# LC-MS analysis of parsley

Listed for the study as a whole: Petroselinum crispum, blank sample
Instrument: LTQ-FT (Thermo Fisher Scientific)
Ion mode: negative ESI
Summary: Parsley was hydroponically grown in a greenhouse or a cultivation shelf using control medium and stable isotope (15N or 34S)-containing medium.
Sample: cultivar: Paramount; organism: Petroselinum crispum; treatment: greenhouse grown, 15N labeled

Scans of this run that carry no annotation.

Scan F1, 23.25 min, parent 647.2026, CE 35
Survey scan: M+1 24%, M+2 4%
peak_mz | Intensity
---: | ---:
197.1188 | 19
226.9742 | 48
265.0719 | 256
283.2162 | 84
304.9612 | 11
340.9571 | 25
359.3483 | 28
377.1710 | 14
379.0859 | 139
384.0091 | 14
397.2104 | 227
405.3716 | 45
415.3801 | 268
464.9194 | 11
485.2932 | 63
513.2703 | 21
515.1333 | 22
529.3234 | 98
555.1588 | 70
573.2735 | 157
587.2234 | 641
597.4808 | 16
605.2778 | 999
615.2780 | 503
629.1977 | 28

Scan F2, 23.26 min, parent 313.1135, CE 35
peak_mz | Intensity
---: | ---:
131.0956 | 15
132.8298 | 15
137.1508 | 16
161.0904 | 14
176.9674 | 15
178.8679 | 22
181.1233 | 22
183.1873 | 15
201.9295 | 14
208.8309 | 15
223.1241 | 73
228.8423 | 64
252.9883 | 35
267.1591 | 999
268.9625 | 34
271.2340 | 21
277.2733 | 13
294.9994 | 124
298.0503 | 153

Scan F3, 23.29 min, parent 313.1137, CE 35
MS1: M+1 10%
peak_mz | Intensity
---: | ---:
130.8533 | 22
132.9553 | 16
177.1511 | 12
181.1124 | 12
183.1449 | 10
223.0288 | 27
228.8748 | 40
255.3058 | 12
267.1266 | 999
268.0440 | 30
269.0251 | 35
285.1117 | 18
295.0660 | 45

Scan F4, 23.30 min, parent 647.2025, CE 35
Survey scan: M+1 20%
peak_mz | Intensity
---: | ---:
245.2656 | 13
247.1651 | 36
265.1452 | 198
282.8004 | 63
311.3032 | 15
325.1016 | 10
329.3180 | 15
359.2778 | 12
360.0208 | 18
365.1329 | 29
374.9136 | 31
379.3903 | 128
391.4536 | 15
397.2654 | 144
409.3318 | 17
415.0005 | 84
436.9346 | 11
451.1357 | 44
503.1024 | 16
511.4025 | 29
513.1697 | 22
515.1200 | 106
529.2571 | 75
537.1069 | 101
555.2503 | 60
557.1523 | 25
559.9822 | 25
562.9924 | 22
569.3194 | 66
573.3945 | 45
580.9496 | 18
587.2382 | 826
601.7817 | 20
605.2427 | 999
615.3059 | 414
629.3482 | 26

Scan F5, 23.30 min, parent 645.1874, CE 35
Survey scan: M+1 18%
peak_mz | Intensity
---: | ---:
189.0277 | 13
302.8022 | 13
305.0560 | 31
317.2845 | 27
435.2979 | 52
453.0931 | 27
483.5240 | 17
495.0143 | 30
513.2560 | 248
524.9927 | 20
535.2004 | 42
543.3350 | 16
549.0748 | 20
553.1425 | 13
561.2349 | 29
567.3256 | 220
585.2108 | 999
600.8740 | 11
603.3124 | 123
613.1133 | 16
615.1551 | 16
626.5750 | 11

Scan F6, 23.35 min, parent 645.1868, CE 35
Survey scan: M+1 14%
peak_mz | Intensity
---: | ---:
216.8942 | 32
321.2827 | 10
348.9326 | 15
377.2048 | 43
381.2042 | 68
383.1112 | 12
453.0540 | 128
463.8793 | 22
470.8922 | 102
481.0839 | 11
483.4054 | 11
507.1092 | 27
513.2253 | 763
535.2171 | 59
543.1707 | 27
553.2338 | 101
567.0193 | 421
585.1837 | 999
585.8069 | 21
603.2463 | 27
613.0920 | 17
618.6143 | 64
627.3395 | 12

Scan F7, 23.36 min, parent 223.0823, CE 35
peak_mz | Intensity
---: | ---:
75.0926 | 26
96.9156 | 15
120.9699 | 11
123.0108 | 16
124.8705 | 16
135.0032 | 120
136.9815 | 471
159.0731 | 11
161.1344 | 22
163.0354 | 999
176.9912 | 62
179.0603 | 64
181.1101 | 27
205.0989 | 85

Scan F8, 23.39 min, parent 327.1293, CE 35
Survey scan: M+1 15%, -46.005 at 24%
peak_mz | Intensity
---: | ---:
147.1098 | 26
191.0242 | 16
281.2029 | 999
283.0767 | 14
309.1076 | 28

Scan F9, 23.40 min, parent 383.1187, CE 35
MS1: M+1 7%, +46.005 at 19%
peak_mz | Intensity
---: | ---:
112.8851 | 150
117.0806 | 39
157.0884 | 67
159.1433 | 40
161.0086 | 46
171.2208 | 23
175.1971 | 20
189.0932 | 20
191.2035 | 29
201.0475 | 47
205.1012 | 120
207.1447 | 391
221.0020 | 52
223.2159 | 28
236.0355 | 40
251.1065 | 29
263.2901 | 21
267.2586 | 65
277.1395 | 25
279.0158 | 27
286.9144 | 34
293.0651 | 27
299.2026 | 57
303.2066 | 42
311.0251 | 100
321.2568 | 23
323.0534 | 789
337.1439 | 350
339.1610 | 239
341.0939 | 999
347.3732 | 29
351.2600 | 21
365.0469 | 339

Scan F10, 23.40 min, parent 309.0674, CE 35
peak_mz | Intensity
---: | ---:
101.1283 | 34
113.0965 | 15
129.0496 | 150
142.9985 | 19
145.0736 | 88
147.1349 | 230
153.1758 | 13
160.9655 | 110
172.9184 | 40
179.0031 | 131
181.0466 | 61
187.1762 | 63
199.1958 | 13
213.1908 | 45
214.9474 | 13
218.8715 | 11
237.2019 | 36
245.2188 | 11
247.1797 | 19
248.7809 | 33
257.1475 | 728
263.0901 | 84
272.9682 | 72
275.1389 | 999
281.1547 | 34
291.1705 | 773

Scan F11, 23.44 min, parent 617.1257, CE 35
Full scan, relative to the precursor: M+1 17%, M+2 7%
peak_mz | Intensity
---: | ---:
181.0861 | 22
213.0638 | 30
257.1357 | 153
275.1866 | 372
291.1201 | 65
307.1638 | 150
308.0828 | 50
309.1304 | 999
310.1606 | 16
340.0798 | 21
341.0889 | 372
486.2879 | 14
487.1530 | 310
599.1306 | 134

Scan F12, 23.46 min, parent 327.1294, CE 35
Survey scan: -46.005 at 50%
peak_mz | Intensity
---: | ---:
191.0075 | 31
281.1639 | 999
283.0799 | 13
309.1221 | 29

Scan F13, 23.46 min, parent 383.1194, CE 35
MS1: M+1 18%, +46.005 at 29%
peak_mz | Intensity
---: | ---:
112.9239 | 44
144.9969 | 26
156.9148 | 86
174.9332 | 102
207.0241 | 22
219.2575 | 62
221.1854 | 41
231.0101 | 30
234.7446 | 22
263.0044 | 27
267.2083 | 46
279.1378 | 35
282.9650 | 28
291.0721 | 26
293.1790 | 200
295.1259 | 22
309.0843 | 42
311.0972 | 90
321.0289 | 74
322.9946 | 496
337.0676 | 271
339.1096 | 309
341.2193 | 999
347.4175 | 24
349.3598 | 47
354.7184 | 21
365.0591 | 253

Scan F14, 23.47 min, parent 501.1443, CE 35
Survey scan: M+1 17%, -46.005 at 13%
peak_mz | Intensity
---: | ---:
215.1549 | 11
306.9330 | 14
353.2574 | 11
383.4029 | 10
397.3565 | 12
416.7320 | 15
455.2530 | 999
457.3805 | 17
482.8265 | 11

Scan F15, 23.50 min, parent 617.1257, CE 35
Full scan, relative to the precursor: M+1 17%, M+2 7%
peak_mz | Intensity
---: | ---:
181.0653 | 16
213.2162 | 29
256.9988 | 123
275.1721 | 351
291.0037 | 64
307.1589 | 207
309.1865 | 999
310.0990 | 18
341.0559 | 419
487.1251 | 366
599.1268 | 160

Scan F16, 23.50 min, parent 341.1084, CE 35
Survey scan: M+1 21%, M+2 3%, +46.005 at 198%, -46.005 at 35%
peak_mz | Intensity
---: | ---:
101.0018 | 67
112.9794 | 161
118.9699 | 148
125.0060 | 19
142.9898 | 134
147.0032 | 17
148.9084 | 41
154.8810 | 14
161.0425 | 258
174.8353 | 11
178.9892 | 999
207.2172 | 29
227.0270 | 12
232.7492 | 15
240.9597 | 14
247.0084 | 18
249.1512 | 16
259.1053 | 19
268.1826 | 13
275.1823 | 53
277.1993 | 33
280.0917 | 20
284.3161 | 11
295.2200 | 467
297.2342 | 58
299.1073 | 11
305.1982 | 10
322.8801 | 143

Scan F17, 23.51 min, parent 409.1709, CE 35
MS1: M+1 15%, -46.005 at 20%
peak_mz | Intensity
---: | ---:
148.9717 | 12
179.0599 | 16
253.0740 | 11
275.1758 | 45
308.9898 | 33
363.1887 | 999
391.3913 | 23

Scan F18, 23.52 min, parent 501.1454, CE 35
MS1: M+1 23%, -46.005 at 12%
peak_mz | Intensity
---: | ---:
232.9393 | 12
441.2959 | 15
455.1311 | 999
457.2389 | 13

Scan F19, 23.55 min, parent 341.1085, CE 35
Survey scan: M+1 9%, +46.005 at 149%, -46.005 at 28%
peak_mz | Intensity
---: | ---:
101.1066 | 81
112.8703 | 169
118.9769 | 92
125.1143 | 23
130.9021 | 83
142.8977 | 155
147.0845 | 14
149.0894 | 20
160.9742 | 121
163.1236 | 11
167.0317 | 11
172.9907 | 15
179.0030 | 999
207.1433 | 51
208.0685 | 55
209.1839 | 37
211.1483 | 13
248.9767 | 44
252.9348 | 16
259.1977 | 16
265.1593 | 34
268.9157 | 18
274.9994 | 19
281.1821 | 15
295.2050 | 442
297.0910 | 56
299.0900 | 26
305.0374 | 16
322.9630 | 45

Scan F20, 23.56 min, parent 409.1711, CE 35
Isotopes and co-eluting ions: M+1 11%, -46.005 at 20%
peak_mz | Intensity
---: | ---:
143.1146 | 41
178.9262 | 48
225.1385 | 11
257.1801 | 13
273.1873 | 11
325.0722 | 23
329.3389 | 18
346.9570 | 11
363.1662 | 999
365.3360 | 23
391.0993 | 35

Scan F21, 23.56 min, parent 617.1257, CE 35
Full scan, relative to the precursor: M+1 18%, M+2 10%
peak_mz | Intensity
---: | ---:
178.9116 | 15
181.0555 | 52
195.0531 | 23
240.9177 | 54
245.2273 | 14
257.1661 | 249
258.2419 | 34
275.0636 | 563
276.1503 | 367
277.2563 | 24
292.2034 | 24
307.2350 | 205
309.0921 | 904
310.0716 | 999
311.1600 | 40
323.9350 | 31
341.1028 | 446
341.9444 | 325
388.2971 | 13
401.9813 | 36
448.2435 | 33
462.1002 | 164
470.0958 | 19
484.0199 | 35
487.1570 | 96
488.0461 | 332
489.0919 | 69
524.0276 | 21
533.8785 | 33
574.1154 | 33
587.2303 | 13
600.0679 | 613

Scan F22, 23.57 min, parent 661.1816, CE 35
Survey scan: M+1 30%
peak_mz | Intensity
---: | ---:
259.0295 | 23
297.0909 | 18
306.2235 | 25
330.1620 | 43
375.4243 | 19
377.2001 | 33
411.2655 | 28
454.2397 | 85
471.0941 | 192
472.3521 | 388
496.3301 | 17
508.4888 | 13
512.9489 | 13
514.2073 | 81
515.8198 | 38
526.4601 | 37
541.8724 | 20
567.1297 | 16
568.0618 | 55
577.5005 | 55
586.2250 | 227
600.5103 | 20
601.5071 | 19
602.1608 | 51
611.3450 | 22
612.4395 | 56
615.6295 | 15
620.1511 | 95
630.2132 | 999
642.9636 | 17
644.1417 | 140

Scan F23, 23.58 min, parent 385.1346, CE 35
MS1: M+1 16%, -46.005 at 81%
peak_mz | Intensity
---: | ---:
121.0618 | 12
153.1462 | 16
159.2064 | 10
173.1088 | 15
211.1694 | 15
223.0097 | 117
292.1123 | 11
299.9600 | 10
309.1249 | 20
310.9049 | 10
313.3793 | 25
325.1639 | 37
327.1654 | 17
339.2706 | 999
341.1330 | 44
342.3987 | 17
353.0667 | 12
367.1750 | 32
367.8136 | 15

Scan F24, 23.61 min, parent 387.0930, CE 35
peak_mz | Intensity
---: | ---:
122.8603 | 44
137.9874 | 43
153.0007 | 277
194.9996 | 10
197.1122 | 155
225.0550 | 489
239.2774 | 10
267.0019 | 149
327.0192 | 32
341.1147 | 999
369.1921 | 26

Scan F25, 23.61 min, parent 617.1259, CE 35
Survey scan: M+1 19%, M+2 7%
peak_mz | Intensity
---: | ---:
181.0389 | 19
194.8176 | 19
212.0412 | 19
213.2070 | 90
257.0818 | 153
275.0270 | 281
276.1155 | 402
291.0084 | 28
292.2594 | 30
307.1144 | 38
308.1491 | 111
309.0918 | 999
310.2487 | 700
310.9214 | 24
341.0568 | 364
342.0560 | 350
347.0729 | 46
356.1735 | 24
376.2113 | 22
438.2560 | 32
469.9022 | 72
476.2272 | 40
485.7056 | 73
487.3570 | 371
488.1089 | 718
489.0958 | 22
510.8757 | 22
572.3167 | 94
600.2646 | 241

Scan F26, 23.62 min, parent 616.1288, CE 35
peak_mz | Intensity
---: | ---:
180.8512 | 21
213.2123 | 19
256.1936 | 172
274.1490 | 350
275.1024 | 203
290.1768 | 51
290.8036 | 25
305.9637 | 227
307.1031 | 163
308.0933 | 584
309.2126 | 999
340.1121 | 532
341.0458 | 467
442.2347 | 37
455.9868 | 33
469.7645 | 34
486.1282 | 432
487.0741 | 30
530.3817 | 24
539.9497 | 27
570.0106 | 24
598.1505 | 328

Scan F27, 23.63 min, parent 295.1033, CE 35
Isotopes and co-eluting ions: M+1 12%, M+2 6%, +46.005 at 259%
peak_mz | Intensity
---: | ---:
87.0556 | 75
89.0948 | 108
100.8680 | 62
112.9853 | 236
115.0571 | 157
117.0016 | 44
118.8783 | 134
131.1731 | 49
133.0269 | 999
143.0724 | 32
144.8871 | 23
155.0642 | 23
156.9817 | 21
158.9593 | 43
163.0640 | 58
170.9534 | 11
175.1168 | 60
179.0244 | 184
180.9890 | 39
186.8770 | 19
193.1604 | 35
202.9628 | 67
207.2500 | 33
210.0329 | 27
211.0594 | 13
219.0583 | 18
223.0648 | 22
227.0658 | 81
235.0197 | 13
249.0535 | 296
251.1258 | 961
263.2039 | 10
267.1205 | 32
277.2252 | 97

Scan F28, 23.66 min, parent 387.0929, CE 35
peak_mz | Intensity
---: | ---:
122.9798 | 39
138.0322 | 45
153.0398 | 352
163.0752 | 22
182.0466 | 11
195.0445 | 15
197.0943 | 147
225.0577 | 372
266.9701 | 130
297.0150 | 19
299.0882 | 15
327.0294 | 27
341.1193 | 999
369.2693 | 10

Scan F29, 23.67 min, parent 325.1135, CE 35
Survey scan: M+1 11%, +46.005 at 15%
peak_mz | Intensity
---: | ---:
147.0189 | 15
160.9932 | 36
163.0375 | 31
179.0227 | 46
181.1095 | 119
193.0319 | 32
210.7783 | 15
223.1482 | 41
233.0407 | 11
240.8682 | 27
261.1494 | 36
279.1736 | 999
281.0763 | 121
283.2168 | 11
288.9891 | 15
297.2520 | 51
306.9977 | 13

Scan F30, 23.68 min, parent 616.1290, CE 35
peak_mz | Intensity
---: | ---:
180.0275 | 18
181.1838 | 34
195.2305 | 17
256.0278 | 77
257.1615 | 75
274.0685 | 293
275.1793 | 405
288.9974 | 16
291.1513 | 46
306.3286 | 86
307.2131 | 120
308.1887 | 446
309.2006 | 999
332.2815 | 20
340.1519 | 235
341.1119 | 298
452.2013 | 18
468.1238 | 26
470.1306 | 46
486.2113 | 292
486.8989 | 105
528.1401 | 43
537.7280 | 23
572.5303 | 85
579.8491 | 28
580.4814 | 29
598.2265 | 129

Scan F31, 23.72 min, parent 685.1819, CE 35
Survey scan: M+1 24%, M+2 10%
peak_mz | Intensity
---: | ---:
216.9227 | 20
303.2629 | 54
321.1130 | 40
343.2363 | 18
344.9642 | 60
362.9839 | 42
437.3151 | 10
521.1921 | 150
537.0181 | 19
539.0244 | 55
581.2059 | 168
623.4301 | 11
625.1665 | 139
641.0812 | 15
648.9556 | 13
667.0764 | 999
667.6901 | 17

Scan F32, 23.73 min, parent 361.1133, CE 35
peak_mz | Intensity
---: | ---:
124.9624 | 26
135.0555 | 361
143.0805 | 53
152.9028 | 319
160.0357 | 144
175.0974 | 158
181.0427 | 71
189.1462 | 125
191.1156 | 241
199.1666 | 186
208.7882 | 35
222.9856 | 44
231.1421 | 140
236.8985 | 38
242.9396 | 26
245.2810 | 46
259.1691 | 23
263.1315 | 37
269.0129 | 50
273.0826 | 80
277.0422 | 50
284.9957 | 95
299.2053 | 72
300.9844 | 202
315.0133 | 999
317.0256 | 118
331.0244 | 47
343.0349 | 563

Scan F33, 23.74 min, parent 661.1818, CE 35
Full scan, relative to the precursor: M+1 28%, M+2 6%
peak_mz | Intensity
---: | ---:
261.1060 | 35
289.1411 | 17
348.3519 | 22
361.2329 | 47
376.1182 | 61
378.2502 | 48
399.3334 | 19
402.9222 | 15
406.2382 | 20
412.2573 | 34
453.7927 | 155
454.5255 | 18
471.4355 | 104
472.3470 | 575
495.4010 | 31
507.4298 | 22
513.9786 | 135
514.6183 | 37
526.0591 | 17
527.9006 | 30
529.7784 | 27
567.1520 | 47
568.2446 | 110
570.5195 | 15
572.7900 | 22
586.0154 | 403
588.1516 | 52
600.3022 | 27
601.9938 | 48
615.5897 | 41
618.9200 | 61
620.4502 | 102
629.1688 | 119
630.1805 | 999
638.6210 | 46
644.1774 | 349

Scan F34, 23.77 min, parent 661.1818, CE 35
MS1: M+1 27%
peak_mz | Intensity
---: | ---:
317.1700 | 14
375.4520 | 23
381.1522 | 29
393.2251 | 11
403.1608 | 53
411.1949 | 39
429.1746 | 11
453.1074 | 65
463.3079 | 40
471.2792 | 696
495.3230 | 74
507.2348 | 13
510.9125 | 23
511.9601 | 18
513.2232 | 188
535.0219 | 16
548.9763 | 12
550.8666 | 11
567.1710 | 125
585.1603 | 480
601.1828 | 138
611.3283 | 35
617.1839 | 15
619.2524 | 95
629.2006 | 999
643.1290 | 234
643.8378 | 12

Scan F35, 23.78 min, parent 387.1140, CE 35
peak_mz | Intensity
---: | ---:
122.9891 | 25
137.9828 | 61
153.0342 | 355
160.8425 | 10
163.0680 | 15
182.0552 | 10
197.0552 | 195
225.0218 | 412
239.0971 | 31
266.9558 | 159
296.9051 | 14
299.1631 | 13
326.9308 | 24
341.1432 | 999
369.0429 | 22

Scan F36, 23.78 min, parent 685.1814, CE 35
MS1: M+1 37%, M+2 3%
peak_mz | Intensity
---: | ---:
217.1282 | 26
229.2494 | 13
295.2483 | 15
303.1548 | 69
321.0231 | 49
343.1349 | 45
344.9492 | 22
376.8641 | 11
416.8174 | 16
437.2932 | 13
461.3297 | 16
479.3122 | 25
497.2634 | 17
521.2384 | 175
537.2621 | 12
539.0483 | 150
581.1014 | 234
589.0638 | 13
621.0607 | 10
625.1326 | 231
640.9456 | 29
643.3519 | 10
667.1929 | 999

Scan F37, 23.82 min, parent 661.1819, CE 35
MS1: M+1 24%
peak_mz | Intensity
---: | ---:
261.0699 | 10
317.1960 | 15
358.9807 | 19
381.1489 | 12
411.1527 | 29
429.3270 | 47
435.4232 | 24
453.1188 | 99
471.2263 | 625
495.2932 | 52
511.4708 | 13
513.0579 | 182
513.6837 | 39
523.4199 | 12
525.2404 | 16
535.2704 | 32
541.4786 | 20
543.2086 | 13
553.3166 | 11
567.2655 | 81
585.2305 | 389
587.3629 | 33
601.2872 | 100
617.2822 | 35
619.2604 | 158
629.2805 | 999
643.1796 | 323

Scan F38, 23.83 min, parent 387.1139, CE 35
peak_mz | Intensity
---: | ---:
123.0029 | 22
138.0023 | 36
152.9431 | 296
182.1348 | 23
197.0070 | 156
224.9759 | 447
239.1539 | 10
267.0631 | 205
315.3571 | 10
327.1709 | 28
341.1748 | 999
343.2120 | 24
369.0538 | 23

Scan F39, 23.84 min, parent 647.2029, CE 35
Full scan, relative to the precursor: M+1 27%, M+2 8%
peak_mz | Intensity
---: | ---:
246.9988 | 19
263.0139 | 19
265.1520 | 143
282.9494 | 67
304.0268 | 30
334.9883 | 13
377.3196 | 14
379.2169 | 35
397.2491 | 205
415.1436 | 391
453.2856 | 12
457.2321 | 20
458.9643 | 10
467.7325 | 13
470.7264 | 14
482.7595 | 12
485.0061 | 55
511.3085 | 26
513.2654 | 10
515.2946 | 21
529.2702 | 59
555.1611 | 85
567.4016 | 12
568.2239 | 41
569.3080 | 31
573.1443 | 137
585.5970 | 11
587.1691 | 734
597.3956 | 21
600.5576 | 26
605.3217 | 999
611.1534 | 76
615.2520 | 409
629.3585 | 33

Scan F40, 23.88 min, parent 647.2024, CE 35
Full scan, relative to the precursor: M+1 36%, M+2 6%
peak_mz | Intensity
---: | ---:
205.2448 | 14
265.1256 | 265
283.2053 | 122
317.1292 | 52
358.7632 | 48
362.0408 | 12
377.2709 | 40
379.3768 | 74
397.2358 | 220
409.0313 | 59
415.2113 | 259
437.1016 | 16
471.1185 | 51
479.9799 | 12
485.2048 | 55
493.2350 | 30
513.1429 | 17
514.0946 | 29
515.0812 | 61
516.6876 | 19
529.0030 | 76
555.3866 | 31
569.0842 | 49
573.4217 | 196
585.1588 | 25
587.1851 | 944
594.6169 | 28
597.5905 | 42
601.0280 | 52
605.2600 | 999
615.2313 | 558
629.2668 | 90
